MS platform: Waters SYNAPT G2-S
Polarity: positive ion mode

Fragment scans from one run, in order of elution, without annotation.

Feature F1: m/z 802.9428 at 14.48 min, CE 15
802.9440, 95 / 796.3893, 80 / 793.1970, 79 / 793.0037, 68 / 777.4738, 95 / 771.5352, 65 / 698.9442, 83 / 641.8517, 60 / 565.9738, 57 / 392.9984, 56 / 237.1317, 60 / 129.1028, 100 / 120.0822, 65 / 110.0699, 84

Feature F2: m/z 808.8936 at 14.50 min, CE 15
806.7170, 51 / 802.5828, 91 / 795.0857, 100 / 770.9474, 66 / 766.3652, 52 / 764.1678, 55 / 752.6849, 63 / 739.6669, 52 / 723.3627, 68 / 649.6099, 53 / 641.4496, 68 / 635.5225, 59 / 129.1026, 97 / 110.0718, 64

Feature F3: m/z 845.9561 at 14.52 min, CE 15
843.8661, 65 / 843.4490, 54 / 840.4729, 53 / 839.4608, 54 / 832.4962, 70 / 817.2583, 68 / 813.5671, 71 / 803.3305, 51 / 803.1852, 54 / 802.9233, 67 / 785.0910, 63 / 767.9349, 100 / 129.1035, 76 / 110.1312, 50

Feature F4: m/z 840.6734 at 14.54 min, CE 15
838.9847, 68 / 834.2825, 47 / 822.3680, 55 / 821.4194, 89 / 807.7547, 60 / 805.3964, 45 / 805.1982, 45 / 791.3698, 58 / 789.3776, 41 / 758.3234, 100 / 596.9070, 36 / 226.1212, 42 / 129.1047, 38 / 120.0830, 52

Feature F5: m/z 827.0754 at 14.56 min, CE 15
825.0882, 48 / 822.4408, 74 / 822.1444, 48 / 820.3544, 60 / 820.0739, 58 / 817.3987, 57 / 815.7296, 69 / 812.0654, 70 / 785.4108, 100 / 777.0214, 53 / 733.7362, 55 / 231.0999, 61 / 129.1017, 94 / 120.0811, 56

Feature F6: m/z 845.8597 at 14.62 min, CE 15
845.8691, 36 / 841.8063, 53 / 840.3779, 38 / 831.6009, 33 / 804.6526, 32 / 802.9423, 60 / 802.8243, 31 / 784.3414, 30 / 778.8189, 28 / 769.3729, 27 / 745.2644, 28 / 738.0389, 34 / 725.8846, 29 / 129.1032, 100

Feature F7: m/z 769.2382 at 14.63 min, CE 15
765.8757, 40 / 765.7949, 42 / 755.0994, 40 / 741.7636, 31 / 740.0837, 41 / 733.4679, 37 / 726.7160, 32 / 686.7682, 31 / 636.3178, 44 / 423.6570, 31 / 260.1127, 31 / 129.1036, 100 / 120.0798, 64 / 104.0537, 43

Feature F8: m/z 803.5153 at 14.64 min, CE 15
798.9886, 45 / 794.8970, 100 / 793.3958, 59 / 725.3816, 43 / 686.9724, 61 / 654.1193, 41 / 617.7727, 53 / 181.0993, 56 / 155.0814, 61 / 136.0770, 69 / 129.1026, 71 / 120.0820, 86 / 110.0745, 47 / 110.0711, 58

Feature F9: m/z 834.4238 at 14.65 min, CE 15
830.3391, 65 / 830.0951, 68 / 820.5331, 56 / 357.0694, 77 / 356.0659, 66 / 355.0712, 97 / 282.0497, 61 / 281.0487, 100 / 266.9975, 52 / 223.0799, 56 / 221.0826, 50 / 147.0638, 47 / 129.1020, 61 / 110.0706, 60

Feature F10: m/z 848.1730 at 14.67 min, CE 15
848.1626, 100 / 846.1630, 65 / 844.1076, 94 / 804.3148, 67 / 794.2155, 65 / 671.1180, 71 / 267.0948, 79 / 215.2462, 81 / 129.1038, 70 / 127.0334, 70 / 121.8516, 65 / 115.9224, 60 / 110.0717, 59 / 105.0574, 69

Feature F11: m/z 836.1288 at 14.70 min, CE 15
834.4053, 100 / 833.8385, 70 / 832.4080, 50 / 803.4008, 68 / 788.8803, 44 / 766.5831, 56 / 688.3744, 68 / 665.5407, 45 / 357.0646, 55 / 281.0527, 53 / 221.0854, 65 / 136.0790, 54 / 129.1019, 73 / 120.0818, 46

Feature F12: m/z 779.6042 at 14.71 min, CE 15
765.8283, 54 / 759.7429, 43 / 750.8857, 42 / 745.6346, 40 / 743.3527, 42 / 730.7510, 47 / 720.3436, 42 / 699.9359, 40 / 141.0701, 100 / 136.0747, 55 / 129.1052, 52 / 120.0832, 60 / 110.0723, 79 / 103.0545, 45

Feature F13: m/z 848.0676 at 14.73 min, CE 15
848.0681, 46 / 846.4841, 45 / 846.2424, 40 / 833.2026, 40 / 831.8403, 41 / 805.2229, 62 / 318.8951, 38 / 199.9658, 41 / 190.1960, 54 / 187.9791, 49 / 143.8143, 39 / 139.0199, 87 / 136.0565, 41 / 129.1033, 100

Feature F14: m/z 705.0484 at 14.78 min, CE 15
701.3659, 57 / 698.0262, 56 / 668.3965, 57 / 665.8490, 74 / 658.3326, 68 / 654.6098, 53 / 650.2957, 63 / 566.0367, 69 / 223.1190, 59 / 187.1462, 84 / 155.0810, 81 / 136.0742, 57 / 129.1034, 100 / 120.0826, 74

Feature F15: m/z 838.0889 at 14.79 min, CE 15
832.7987, 47 / 814.3931, 54 / 811.1535, 50 / 799.4102, 53 / 787.0869, 42 / 775.5995, 41 / 740.3939, 77 / 690.9819, 50 / 654.3788, 44 / 641.6646, 43 / 130.0497, 67 / 129.1028, 100 / 120.0810, 92 / 110.0720, 70

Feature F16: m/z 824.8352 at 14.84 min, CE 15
824.8442, 76 / 822.3354, 50 / 820.5842, 49 / 814.7834, 54 / 798.4042, 75 / 777.4073, 52 / 773.6796, 52 / 763.8918, 48 / 668.5665, 58 / 635.1077, 55 / 136.0763, 52 / 129.1014, 75 / 120.0821, 77 / 110.0735, 100

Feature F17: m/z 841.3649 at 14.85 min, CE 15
829.1703, 88 / 814.8738, 74 / 813.5859, 61 / 810.6386, 66 / 804.1814, 62 / 798.6345, 97 / 798.0512, 68 / 790.8245, 64 / 783.0105, 69 / 779.4327, 73 / 302.7831, 90 / 129.1022, 76 / 120.0803, 77 / 110.0711, 100

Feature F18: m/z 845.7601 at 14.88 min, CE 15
845.7570, 100 / 842.7557, 24 / 836.5887, 28 / 816.8059, 25 / 805.0719, 29 / 803.4275, 32 / 694.9940, 26 / 691.0474, 22 / 654.1176, 26 / 244.1800, 27 / 175.9945, 63 / 129.1018, 66 / 120.0810, 25 / 104.0530, 36

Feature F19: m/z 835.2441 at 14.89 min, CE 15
833.4043, 61 / 832.5845, 69 / 832.3195, 56 / 831.9149, 100 / 830.0512, 47 / 827.9988, 51 / 824.0128, 44 / 814.7770, 44 / 804.3922, 47 / 790.8132, 44 / 710.2132, 47 / 356.0689, 45 / 355.0656, 49 / 283.0505, 48

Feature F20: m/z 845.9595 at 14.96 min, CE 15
845.9474, 53 / 842.2676, 46 / 835.9805, 41 / 833.4839, 45 / 826.0450, 100 / 823.8041, 45 / 803.3231, 42 / 803.1802, 49 / 802.9236, 53 / 769.1379, 65 / 223.7526, 44 / 152.0780, 73 / 129.1033, 92 / 101.0741, 42

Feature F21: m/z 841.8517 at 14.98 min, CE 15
841.8554, 46 / 834.3003, 43 / 833.8911, 70 / 823.6508, 52 / 805.0787, 51 / 798.9838, 40 / 798.8322, 70 / 798.2244, 100 / 791.8050, 45 / 773.5521, 67 / 749.5347, 42 / 705.3519, 42 / 136.0762, 48 / 110.0724, 62

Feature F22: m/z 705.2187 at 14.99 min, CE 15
698.6586, 46 / 692.0875, 45 / 679.3463, 56 / 636.9196, 80 / 626.7513, 66 / 613.3205, 70 / 587.1587, 66 / 331.1536, 62 / 286.0959, 66 / 223.1463, 56 / 190.1045, 45 / 139.0514, 54 / 129.1033, 100 / 110.0701, 47

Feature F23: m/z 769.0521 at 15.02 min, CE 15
765.4494, 43 / 765.3674, 40 / 741.6295, 39 / 714.7222, 41 / 695.9375, 38 / 279.2245, 38 / 279.1523, 39 / 247.7923, 45 / 221.2679, 41 / 190.9865, 37 / 171.8705, 45 / 144.9830, 43 / 129.1023, 100 / 105.0356, 41

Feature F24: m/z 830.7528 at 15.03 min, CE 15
810.8697, 18 / 356.0681, 25 / 355.0692, 100 / 341.0180, 18 / 326.9659, 15 / 282.0524, 17 / 281.0514, 86 / 266.9972, 31 / 221.0854, 28 / 221.0806, 20 / 207.0309, 17 / 147.0671, 16 / 129.1033, 22 / 120.0817, 20

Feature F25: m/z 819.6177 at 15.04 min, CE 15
817.9442, 70 / 816.0625, 85 / 812.9095, 72 / 809.5826, 56 / 809.1574, 56 / 803.1984, 100 / 795.6636, 96 / 792.0825, 52 / 781.3823, 78 / 780.9869, 56 / 741.9136, 58 / 414.3947, 53 / 129.1018, 83 / 120.0823, 53

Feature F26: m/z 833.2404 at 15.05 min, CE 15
831.2500, 19 / 816.2950, 19 / 357.0688, 39 / 356.0728, 35 / 355.0690, 100 / 341.0204, 31 / 282.0522, 34 / 281.0548, 44 / 281.0471, 39 / 266.9987, 46 / 222.0848, 19 / 221.0842, 56 / 207.0306, 25 / 129.1019, 21

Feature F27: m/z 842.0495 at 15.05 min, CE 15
842.0579, 64 / 839.2571, 55 / 827.2032, 55 / 812.5465, 56 / 800.6910, 53 / 799.9415, 62 / 798.6279, 67 / 798.2279, 55 / 798.0365, 53 / 766.0568, 60 / 761.7901, 54 / 629.4604, 100 / 129.1054, 54 / 110.0707, 77

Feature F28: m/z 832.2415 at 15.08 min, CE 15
761.3462, 24 / 756.1870, 14 / 357.0657, 15 / 356.0689, 32 / 355.0695, 100 / 342.0161, 15 / 341.0202, 33 / 326.9657, 13 / 281.0509, 86 / 267.9985, 13 / 266.9998, 28 / 221.0835, 57 / 207.0318, 30 / 147.0656, 22

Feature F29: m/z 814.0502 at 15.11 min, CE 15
808.6131, 52 / 807.9108, 41 / 807.6971, 55 / 794.7639, 52 / 749.4020, 50 / 736.3675, 54 / 713.9515, 50 / 699.6845, 50 / 686.7844, 58 / 600.3060, 61 / 226.1177, 75 / 136.0748, 54 / 129.1017, 100 / 120.0821, 47

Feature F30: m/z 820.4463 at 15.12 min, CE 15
820.4455, 33 / 818.2246, 35 / 813.4241, 32 / 797.3695, 38 / 795.8181, 39 / 784.4099, 31 / 765.3801, 30 / 730.1091, 30 / 723.0527, 30 / 718.6741, 37 / 226.1237, 31 / 150.1003, 44 / 129.1017, 100 / 120.0805, 46
